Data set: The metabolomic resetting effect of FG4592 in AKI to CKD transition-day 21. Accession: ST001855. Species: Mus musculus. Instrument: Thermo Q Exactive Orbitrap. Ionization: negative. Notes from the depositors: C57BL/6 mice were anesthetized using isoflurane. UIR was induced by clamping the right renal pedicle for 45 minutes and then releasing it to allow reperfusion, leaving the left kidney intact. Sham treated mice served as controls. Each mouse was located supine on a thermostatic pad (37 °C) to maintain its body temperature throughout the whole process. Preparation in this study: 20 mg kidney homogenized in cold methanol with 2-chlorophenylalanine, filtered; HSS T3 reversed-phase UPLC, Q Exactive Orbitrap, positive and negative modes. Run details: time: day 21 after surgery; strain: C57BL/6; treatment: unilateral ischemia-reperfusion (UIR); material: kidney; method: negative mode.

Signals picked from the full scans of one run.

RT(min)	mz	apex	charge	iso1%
0.68	117.018	2.6e5	-	-
0.68	127.014	2.5e5	-	-
0.68	171.019	2.2e5	-	-
0.68	131.034	2.0e5	-	-
0.68	129.018	2.0e5	-	-
0.68	147.029	1.8e5	-	-
0.68	162.019	1.6e5	-	-
0.68	210.931	1.4e5	-	-
0.68	141.029	1.0e5	-	-
0.68	190.014	7.1e4	-	-
0.68	232.924	5.9e4	-	-
0.68	288.910	5.2e4	-	-
0.68	138.030	4.9e4	-	-
0.68	313.932	4.8e4	-	-
0.68	163.003	4.3e4	-	-
0.70	165.040	8.1e5	-	-
0.70	172.957	2.0e5	-	-
0.70	88.002	4.9e4	-	-
0.70	176.034	3.4e4	-	-
0.71	273.884	3.3e5	-	-
0.71	350.861	2.8e5	-	-
0.71	118.040	4.3e4	-	-
0.71	286.912	1.0e5	-	-
0.72	158.081	4.2e5	-	-
0.72	164.034	6.4e4	-	-
0.73	116.034	2.6e5	-	-
0.73	118.050	2.4e5	-	-
0.73	216.013	5.5e4	-	-
0.74	142.050	3.8e5	-	-
0.74	140.985	1.3e5	-	-
0.74	123.007	1.2e5	-	-
0.74	168.066	3.8e4	-	-
0.74	166.043	4.9e4	-	-
0.74	195.909	3.8e4	-	-
0.75	130.050	2.5e5	-	-
0.75	118.050	2.7e5	-	-
0.75	116.034	2.7e5	-	-
0.75	126.030	2.0e5	-	-
0.75	235.953	7.4e4	-	-
0.76	159.102	3.6e4	-	-
0.76	145.050	1.3e5	-	-
0.76	133.013	1.0e5	-	-
0.76	253.093	5.0e4	-	-
0.76	209.934	3.9e4	-	-
0.77	122.023	4.2e5	-	-
0.77	208.934	3.5e5	-	-
0.77	218.963	4.8e4	-	-
0.77	194.912	4.4e4	-	-
0.77	131.034	2.1e5	-	-
0.77	352.858	3.7e4	-	-
0.78	194.896	5.1e4	-	-
0.79	130.086	6.7e5	-	-
0.79	127.014	2.4e5	-	-
0.79	148.060	8.8e4	-	-
0.80	173.081	6.4e4	-	-
0.81	173.117	3.9e4	-	-
0.82	117.018	2.5e5	-	-
0.82	127.014	2.2e5	-	-
0.82	152.045	3.6e4	-	-
0.83	118.050	2.3e5	-	-
0.83	270.889	8.3e4	-	-
0.83	194.896	5.9e4	-	-
0.84	351.861	7.6e4	-	-
0.84	158.081	3.9e5	-	-
0.85	130.086	7.2e5	-	-
0.85	122.023	4.6e5	-	-
0.85	137.023	3.4e5	-	-
0.85	130.050	2.4e5	1	8
0.85	240.871	4.6e4	-	-
0.86	134.046	5.2e5	-	-
0.86	104.042	9.1e4	-	-
0.86	87.007	4.0e5	-	-
0.86	127.014	2.4e5	-	-
0.86	157.049	4.8e4	-	-
0.87	142.050	3.3e5	-	-
0.87	116.034	2.6e5	-	-
0.87	144.065	2.4e5	-	-
0.87	172.097	1.0e5	-	-
0.87	159.084	4.1e4	-	-
0.88	137.023	3.3e5	-	-
0.88	147.065	5.5e4	-	-
0.90	118.050	2.2e5	-	-
0.90	164.057	8.4e4	-	-
0.90	194.897	6.1e4	-	-
0.90	171.946	4.3e4	-	-
0.90	267.073	3.8e4	-	-
0.91	142.050	3.2e5	-	-
0.91	117.018	2.7e5	-	-
0.92	428.838	5.2e4	-	-
0.93	118.050	2.4e5	-	-
0.93	129.018	2.0e5	-	-
0.93	91.002	1.2e5	-	-
0.95	186.113	5.6e4	-	-
0.96	125.034	2.0e5	-	-
0.97	274.881	1.4e5	-	-
0.98	194.915	6.2e4	-	-
1.01	130.086	5.6e5	-	-
1.01	195.050	1.1e5	-	-
1.04	112.984	4.2e5	-	-
1.04	273.891	7.6e4	-	-
1.04	175.060	4.4e4	-	-
1.04	82.953	4.4e4	-	-
1.05	144.044	1.1e5	-	-
1.05	217.854	4.1e4	-	-
1.05	561.169	3.5e4	-	-
1.07	127.014	2.2e5	-	-
1.07	216.853	1.9e5	-	-
1.07	90.026	1.1e5	-	-
1.08	302.052	8.3e5	1	13
1.08	419.988	7.4e5	1	19
1.08	240.051	1.4e5	-	-
1.08	140.985	1.2e5	-	-
1.08	404.095	7.5e4	-	-
1.08	316.890	5.7e4	-	-
1.08	363.069	5.0e4	-	-
1.08	342.045	4.8e4	-	-
1.09	294.831	1.7e5	1	24
1.09	308.009	5.5e4	-	-
1.09	468.076	3.8e4	-	-
1.09	196.895	3.6e4	-	-
1.11	264.952	5.8e5	-	-
1.11	264.019	5.3e5	-	-
1.11	129.054	1.9e5	-	-
1.11	293.998	1.5e5	-	-
1.11	368.999	1.2e5	-	-
1.13	290.946	7.1e5	-	-
1.13	294.994	6.7e5	-	-
1.13	184.954	6.1e5	-	-
1.13	289.068	5.0e5	-	-
1.13	246.008	2.3e5	-	-
1.13	306.029	2.2e5	-	-
1.13	289.998	2.1e5	-	-
1.13	453.029	1.8e5	-	-
1.13	271.058	1.4e5	-	-
1.13	365.053	1.3e5	-	-
1.13	410.034	1.2e5	-	-
1.13	85.028	9.5e4	-	-
1.13	148.006	8.4e4	-	-
1.13	303.084	7.7e4	-	-
1.13	238.987	7.6e4	-	-
1.13	217.016	6.9e4	-	-
1.13	99.044	3.8e4	-	-
1.16	424.050	5.3e5	-	-
1.16	205.035	5.1e5	-	-
1.16	390.037	3.5e5	-	-
1.16	467.045	2.0e5	-	-
1.16	388.066	1.9e5	-	-
1.16	157.013	1.4e5	-	-
1.16	457.023	1.2e5	-	-
1.16	210.992	1.1e5	-	-
1.16	154.997	1.1e5	-	-
1.16	274.972	9.7e4	-	-
1.16	320.045	6.3e4	-	-
1.18	264.943	3.5e5	-	-
1.18	166.974	3.0e5	-	-
1.18	191.007	1.8e5	-	-
1.19	275.089	5.7e5	-	-
1.19	521.984	3.4e5	-	-
1.19	85.028	3.1e5	-	-
1.19	272.000	2.5e5	-	-
1.19	318.094	1.5e5	-	-
1.19	168.990	1.0e5	-	-
1.22	308.063	6.1e5	-	-
1.22	304.982	5.9e5	-	-
1.22	349.022	5.7e5	-	-
1.22	116.982	5.4e5	-	-
1.22	117.018	5.0e5	-	-
1.22	406.031	3.2e5	-	-
1.22	97.958	2.7e5	-	-
1.22	196.931	2.4e5	-	-
1.22	236.023	2.4e5	-	-
1.22	98.963	2.3e5	-	-
1.22	118.997	1.9e5	-	-
1.22	190.035	1.6e5	-	-
1.22	260.078	1.2e5	-	-
1.22	135.044	1.2e5	-	-
1.22	346.055	8.0e4	-	-
1.22	373.055	7.7e4	-	-
1.24	145.013	8.5e5	-	-
1.24	366.027	7.2e5	-	-
1.24	168.980	7.0e5	-	-
1.24	174.040	4.5e5	-	-
1.24	207.014	4.0e5	-	-
1.24	138.969	3.5e5	-	-
1.24	195.991	3.1e5	-	-
1.24	204.998	2.9e5	-	-
1.24	112.936	2.8e5	-	-
1.24	152.001	1.9e5	-	-
1.24	304.068	1.5e5	-	-
1.24	223.045	1.3e5	-	-
1.24	152.985	1.2e5	-	-
1.24	204.051	1.1e5	-	-
1.24	156.029	1.0e5	-	-
1.24	160.024	8.9e4	-	-
1.24	429.028	6.9e4	-	-
1.27	224.023	6.4e5	-	-
1.27	296.045	5.0e5	-	-
1.27	227.964	4.9e5	-	-
1.27	240.018	1.2e5	-	-
1.27	170.045	1.2e5	-	-
